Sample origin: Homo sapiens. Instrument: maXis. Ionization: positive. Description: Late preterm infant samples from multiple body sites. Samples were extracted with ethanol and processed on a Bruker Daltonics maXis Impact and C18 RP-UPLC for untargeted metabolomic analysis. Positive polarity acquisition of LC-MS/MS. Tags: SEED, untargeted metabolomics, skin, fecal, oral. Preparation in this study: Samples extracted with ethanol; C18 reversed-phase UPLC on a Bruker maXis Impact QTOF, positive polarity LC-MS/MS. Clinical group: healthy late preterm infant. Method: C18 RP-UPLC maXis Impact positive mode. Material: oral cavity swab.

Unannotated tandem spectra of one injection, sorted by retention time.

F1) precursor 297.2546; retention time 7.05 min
67.0585 (8), 79.0590 (7), 81.0742 (29), 83.0896 (4), 93.0736 (8), 95.0901 (36), 107.0901 (10), 109.1061 (23), 113.0656 (5), 121.1065 (8), 123.1219 (4), 127.1172 (9), 133.1078 (4), 135.1221 (14), 137.1376 (6), 147.1226 (4), 153.1335 (6), 155.1494 (27), 169.1297 (100), 170.1339 (10), 279.2451 (8)

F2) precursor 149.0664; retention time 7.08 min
77.0425 (20), 95.0532 (37), 105.0397 (100), 106.0418 (8), 149.0656 (11)

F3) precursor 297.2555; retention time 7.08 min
81.0737 (11), 93.0745 (6), 95.0904 (30), 109.1070 (15), 121.1065 (7), 135.1239 (7), 141.1338 (6), 169.1299 (9), 169.1663 (31), 183.1462 (100), 184.1506 (9), 251.2468 (16)

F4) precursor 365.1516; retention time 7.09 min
71.0888 (4), 105.0390 (11), 109.1073 (3), 149.0666 (5), 159.1262 (3), 197.0184 (3), 243.1098 (7), 365.1517 (100)

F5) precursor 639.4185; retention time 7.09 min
85.1063 (1), 87.0480 (2), 89.0643 (6), 102.0730 (2), 121.0707 (6), 124.0867 (2), 131.0774 (1), 133.0919 (12), 134.0953 (1), 135.0879 (2), 144.0836 (4), 146.0996 (1), 147.0863 (3), 149.1025 (2), 163.1188 (1), 165.0985 (3), 166.0984 (2), 177.1203 (7), 184.0809 (11), 185.0854 (1), 188.1124 (3), 221.1480 (2), 247.2166 (7), 291.2446 (4), 292.2489 (1), 363.1944 (1), 407.2213 (3), 451.2502 (3), 495.2781 (2), 636.4006 (15), 636.9034 (10), 637.4085 (6), 637.9062 (2), 639.4138 (100)

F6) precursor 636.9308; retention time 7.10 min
85.1063 (10), 89.0639 (48), 102.0726 (11), 121.0704 (38), 124.0863 (11), 133.0923 (100), 135.0868 (16), 144.0844 (24), 146.1006 (8), 147.0867 (17), 149.1019 (18), 165.0980 (21), 166.0981 (20), 175.1032 (8), 177.1217 (49), 184.0816 (54), 188.1113 (12), 209.1245 (8), 210.1277 (8), 221.1482 (13), 247.2169 (64), 248.2203 (12), 291.2438 (43), 292.2486 (9), 337.1190 (60), 338.1229 (23), 369.1872 (8), 371.2252 (8), 407.2209 (20), 451.2508 (20), 495.2784 (12), 539.3054 (7), 617.4590 (10), 633.4431 (18), 634.4536 (11)

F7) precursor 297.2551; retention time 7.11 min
67.0587 (4), 79.0584 (6), 81.0740 (16), 83.0894 (4), 93.0740 (12), 95.0901 (28), 97.0700 (5), 107.0903 (8), 109.1061 (16), 121.1064 (10), 135.1229 (14), 141.1333 (6), 153.1343 (16), 169.1660 (28), 183.1460 (100), 184.1499 (11), 251.2474 (16)

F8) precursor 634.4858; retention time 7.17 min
85.1075 (10), 87.0496 (13), 89.0652 (52), 121.0711 (31), 131.0777 (10), 133.0939 (100), 134.0981 (7), 135.0872 (7), 144.0851 (10), 147.0885 (17), 149.1048 (14), 163.1207 (8), 165.1004 (26), 166.1000 (15), 177.1223 (53), 191.1172 (7), 209.1311 (10), 221.1505 (14), 233.0893 (8), 247.2200 (73), 248.2239 (10), 261.2381 (22), 273.2345 (8), 291.2480 (80), 292.2518 (16), 305.2632 (11), 319.2425 (8), 337.1240 (88), 338.1260 (13), 371.2290 (8), 407.2277 (8), 451.2519 (15), 495.2854 (11), 617.4604 (21), 631.4525 (9), 634.4764 (25)

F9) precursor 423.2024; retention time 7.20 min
89.0659 (2), 105.0398 (2), 163.0609 (3), 163.0836 (2), 181.0005 (2), 301.1596 (33), 302.1626 (6), 353.2211 (3), 371.2314 (5), 420.3051 (36), 421.3069 (7), 423.2028 (100)

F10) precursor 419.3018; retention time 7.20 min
105.0396 (5), 142.0676 (1), 163.0858 (11), 164.0876 (2), 199.1063 (1), 293.1528 (2), 301.1584 (5), 333.1885 (1), 353.2249 (1), 371.2322 (2), 416.7666 (1), 417.2860 (1), 419.3015 (100)

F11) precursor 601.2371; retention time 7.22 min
89.0652 (2), 121.0712 (2), 133.0940 (4), 149.0676 (2), 163.0849 (1), 165.1010 (1), 177.1230 (2), 233.0917 (20), 234.0948 (3), 261.1230 (1), 261.2372 (1), 365.1561 (3), 381.1161 (22), 382.1179 (5), 479.1948 (8), 480.1994 (2), 599.3900 (3), 601.2376 (100)

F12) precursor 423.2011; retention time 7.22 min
89.0640 (7), 133.0958 (3), 153.0054 (6), 159.1239 (3), 162.9915 (5), 181.0015 (12), 251.0996 (3), 277.1153 (3), 301.1572 (29), 302.1625 (3), 353.2243 (6), 371.2296 (7), 372.2328 (3), 420.3044 (60), 421.3077 (10), 423.2018 (100)

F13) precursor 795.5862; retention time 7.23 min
89.0650 (1), 133.0939 (2), 177.1228 (1), 261.2356 (1), 305.2636 (1), 792.5155 (1), 792.6350 (1), 793.5719 (2), 794.0172 (1), 795.5886 (100)

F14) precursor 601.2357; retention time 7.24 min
89.0648 (2), 121.0729 (1), 133.0933 (4), 149.0683 (1), 163.0857 (1), 165.0983 (1), 177.1211 (2), 233.0913 (17), 234.0945 (2), 261.1232 (2), 261.2350 (1), 365.1570 (3), 381.1154 (20), 382.1182 (4), 383.1225 (1), 409.1491 (1), 421.1482 (1), 479.1925 (16), 480.1973 (5), 599.3866 (3), 601.2359 (100)

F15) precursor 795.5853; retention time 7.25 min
89.0645 (1), 133.0927 (2), 177.1233 (1), 792.6384 (1), 793.5211 (1), 793.5648 (1), 794.0182 (1), 795.5865 (100)

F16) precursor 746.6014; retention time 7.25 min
71.0907 (5), 85.1057 (11), 87.0497 (5), 89.0650 (41), 99.1221 (5), 111.1238 (5), 113.1387 (8), 117.0974 (6), 127.1557 (9), 131.0771 (6), 133.0937 (100), 134.0967 (7), 175.1055 (6), 177.1218 (53), 178.1246 (6), 183.2190 (5), 221.1503 (15), 265.1790 (7), 271.2762 (6), 309.2081 (5), 315.3076 (8), 547.3608 (7), 729.5739 (22), 730.5745 (11), 746.6020 (55)

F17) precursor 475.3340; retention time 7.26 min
89.0653 (9), 133.0940 (9), 154.0946 (5), 177.1227 (7), 472.3246 (35), 472.8240 (22), 473.3702 (100), 475.3322 (75)

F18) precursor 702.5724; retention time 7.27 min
71.0903 (6), 85.1065 (14), 87.0492 (5), 89.0647 (52), 99.1227 (7), 111.1232 (4), 113.1379 (7), 117.0978 (7), 127.1550 (5), 131.0774 (5), 133.0933 (100), 134.0970 (8), 175.1057 (6), 177.1225 (47), 178.1252 (5), 183.2203 (5), 221.1495 (16), 227.2486 (4), 265.1795 (5), 271.2760 (7), 315.3042 (7), 365.1559 (10), 503.3338 (9), 685.5445 (21), 686.5493 (10), 702.5731 (38)

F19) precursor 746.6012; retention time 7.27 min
85.1058 (9), 89.0652 (42), 99.1230 (6), 113.1382 (9), 117.0977 (9), 127.1557 (6), 131.0773 (6), 133.0932 (100), 134.0963 (8), 161.1279 (5), 175.1071 (5), 177.1221 (47), 178.1260 (4), 183.2211 (6), 221.1506 (12), 227.2511 (4), 265.1799 (8), 271.2762 (7), 309.2096 (5), 315.3065 (11), 547.3620 (7), 729.5712 (26), 730.5808 (9), 743.4879 (4), 746.6044 (58)

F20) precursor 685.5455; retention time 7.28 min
71.0903 (7), 85.1058 (14), 87.0488 (6), 89.0652 (52), 99.1224 (7), 113.1385 (5), 117.0977 (12), 121.0730 (8), 127.1566 (5), 131.0779 (5), 133.0934 (100), 134.0963 (10), 144.0841 (8), 175.1055 (6), 177.1223 (52), 178.1254 (4), 221.1505 (11), 247.2198 (4), 261.2346 (8), 305.2625 (8), 315.3045 (5), 459.3028 (4), 503.3403 (5), 636.4456 (5), 682.4626 (5), 683.4658 (84), 683.9394 (15), 685.5366 (5)

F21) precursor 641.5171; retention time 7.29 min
71.0904 (10), 85.1057 (15), 87.0498 (9), 89.0650 (62), 113.1374 (5), 117.0993 (10), 121.0702 (5), 131.0773 (6), 133.0941 (100), 134.0954 (7), 144.0846 (8), 149.0681 (8), 163.0848 (4), 166.0987 (6), 175.1070 (6), 177.1219 (59), 221.1497 (19), 227.2485 (5), 261.2350 (12), 305.2622 (8), 406.2852 (4), 407.2273 (7), 451.2577 (5), 459.3028 (4), 495.2841 (4), 639.4391 (80), 639.9238 (11)

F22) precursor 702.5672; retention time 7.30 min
71.0891 (6), 85.1060 (12), 87.0484 (8), 89.0644 (56), 99.1226 (6), 111.1217 (5), 113.1386 (7), 117.0977 (9), 127.1547 (8), 131.0770 (8), 133.0923 (100), 134.0962 (8), 177.1208 (51), 178.1245 (4), 183.2203 (7), 221.1479 (15), 227.2491 (5), 265.1749 (7), 271.2762 (7), 315.3033 (9), 365.1528 (11), 503.3302 (8), 685.5413 (28), 686.5409 (9), 702.5677 (46)

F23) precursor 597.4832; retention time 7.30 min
71.0897 (10), 85.1063 (16), 87.0490 (6), 89.0646 (69), 105.0385 (5), 111.1215 (5), 117.0983 (7), 127.1542 (6), 131.0762 (5), 133.0921 (100), 134.0957 (9), 149.0665 (14), 163.0835 (19), 165.0988 (5), 177.1205 (47), 178.1237 (5), 221.1482 (8), 233.0896 (18), 261.2319 (7), 283.1892 (5), 371.2446 (5), 381.1115 (17), 415.2711 (7), 451.2498 (5), 479.1903 (8), 595.4070 (88), 595.8963 (8)

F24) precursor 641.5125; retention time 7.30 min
71.0904 (7), 85.1053 (13), 87.0492 (9), 89.0643 (54), 113.1372 (5), 117.0968 (4), 127.1542 (7), 131.0778 (5), 133.0921 (100), 134.0960 (6), 144.0833 (4), 147.0899 (5), 166.1002 (4), 177.1207 (48), 178.1236 (5), 221.1486 (9), 261.2344 (6), 407.2260 (4), 607.3774 (5), 638.4344 (4), 639.4332 (42), 639.9114 (10), 641.5112 (5)

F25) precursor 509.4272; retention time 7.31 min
85.1050 (6), 89.0647 (41), 133.0925 (47), 177.1218 (21), 327.2165 (5), 507.3502 (100)

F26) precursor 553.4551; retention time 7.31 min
71.0896 (9), 85.1058 (16), 87.0494 (6), 89.0647 (68), 117.0968 (5), 121.0686 (6), 125.1365 (4), 127.1549 (5), 133.0923 (100), 134.0963 (6), 177.1199 (36), 178.1221 (5), 221.1504 (7), 261.2345 (4), 318.2220 (5), 333.2031 (4), 371.2450 (9), 384.2610 (4), 551.3791 (94), 553.4533 (5)

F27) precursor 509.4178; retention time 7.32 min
71.0882 (12), 85.1050 (18), 87.0464 (6), 89.0623 (61), 97.1051 (5), 99.1191 (6), 111.1208 (4), 117.0925 (5), 133.0666 (4), 133.0900 (74), 149.0649 (4), 177.1168 (28), 283.1845 (6), 289.1739 (4), 296.1993 (5), 327.2095 (7), 333.1974 (8), 475.2857 (6), 507.3433 (100)

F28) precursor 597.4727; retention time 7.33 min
71.0887 (7), 85.1039 (18), 87.0470 (6), 89.0623 (71), 97.1041 (4), 113.1345 (5), 117.0953 (6), 127.1519 (5), 131.0749 (4), 133.0897 (100), 134.0933 (8), 149.0646 (4), 163.0817 (5), 177.1173 (38), 221.1449 (8), 257.2552 (4), 283.1865 (4), 415.2670 (7), 595.3934 (20)

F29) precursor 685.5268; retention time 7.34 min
85.1045 (9), 87.0470 (6), 89.0629 (47), 99.1189 (4), 111.1200 (5), 113.1373 (4), 117.0957 (5), 127.1522 (4), 133.0899 (100), 134.0951 (5), 175.1015 (5), 177.1174 (33), 183.2162 (5), 221.1458 (8), 315.2999 (5), 355.2948 (4), 503.3150 (4), 651.3979 (7), 682.4243 (8), 683.4419 (19), 683.9339 (6)

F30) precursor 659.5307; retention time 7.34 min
85.1037 (12), 89.0628 (55), 99.1196 (6), 113.1363 (6), 117.0943 (8), 127.1517 (8), 131.0731 (4), 133.0899 (100), 134.0930 (7), 177.1172 (55), 178.1209 (6), 183.2160 (9), 221.1447 (13), 227.2424 (6), 265.1726 (5), 271.2705 (10), 315.2977 (10), 459.2923 (11), 641.5006 (29), 642.5036 (10), 659.5283 (12)

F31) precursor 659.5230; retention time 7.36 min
71.0865 (5), 85.1034 (11), 87.0467 (5), 89.0620 (43), 99.1184 (7), 113.1350 (8), 117.0920 (5), 127.1504 (9), 131.0726 (5), 133.0883 (100), 134.0920 (7), 175.1008 (4), 177.1154 (52), 178.1190 (6), 183.2144 (9), 221.1417 (12), 227.2395 (7), 265.1694 (6), 271.2672 (8), 315.2941 (8), 459.2877 (8), 641.4940 (28), 642.4976 (12), 659.5233 (11)

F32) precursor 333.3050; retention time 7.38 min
71.0879 (8), 85.1028 (10), 89.0619 (20), 105.0342 (32), 133.0881 (5), 149.0339 (7), 149.0628 (100), 150.0659 (8), 151.1002 (6), 197.0160 (7), 215.0261 (6)

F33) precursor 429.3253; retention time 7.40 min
89.0612 (1), 133.0878 (1), 161.0692 (1), 207.0597 (1), 233.0719 (1), 251.0841 (2), 274.1857 (1), 277.0993 (2), 321.1229 (1), 365.1553 (1), 406.2655 (1), 406.7645 (1), 429.3256 (100)

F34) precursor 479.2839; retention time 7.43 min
89.0613 (6), 133.0886 (5), 137.0025 (45), 147.0236 (5), 191.0134 (17), 193.0654 (6), 200.9986 (11), 219.0088 (100), 220.0125 (8), 237.0204 (11), 275.0732 (7), 293.0835 (10), 349.1468 (8)

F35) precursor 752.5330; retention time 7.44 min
751.5291 (100), 752.5325 (37)

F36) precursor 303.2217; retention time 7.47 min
71.0146 (22), 89.0252 (100), 90.0281 (4), 99.0101 (6), 145.0891 (19)

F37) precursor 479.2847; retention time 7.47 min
89.0619 (22), 133.0886 (26), 137.0022 (47), 147.0228 (6), 177.1149 (11), 191.0139 (21), 193.0652 (5), 200.9976 (11), 219.0084 (100), 220.0122 (8), 237.0199 (10), 275.0710 (6), 283.1807 (11), 293.0852 (8), 349.1497 (5), 477.3288 (12)

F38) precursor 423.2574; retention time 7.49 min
134.9867 (10), 152.9976 (41), 162.9821 (32), 180.9930 (100), 181.9963 (5), 199.0038 (16), 237.0567 (5)

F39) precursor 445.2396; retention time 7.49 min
179.0713 (13), 259.0388 (11), 315.1022 (15), 333.1130 (9), 389.1764 (20), 390.1801 (4), 443.3416 (100), 445.2399 (46)

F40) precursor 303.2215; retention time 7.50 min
71.0146 (26), 89.0258 (100), 145.0882 (16), 179.0047 (6), 205.0168 (7), 228.9395 (10), 228.9929 (5), 249.0452 (11), 293.0702 (6)
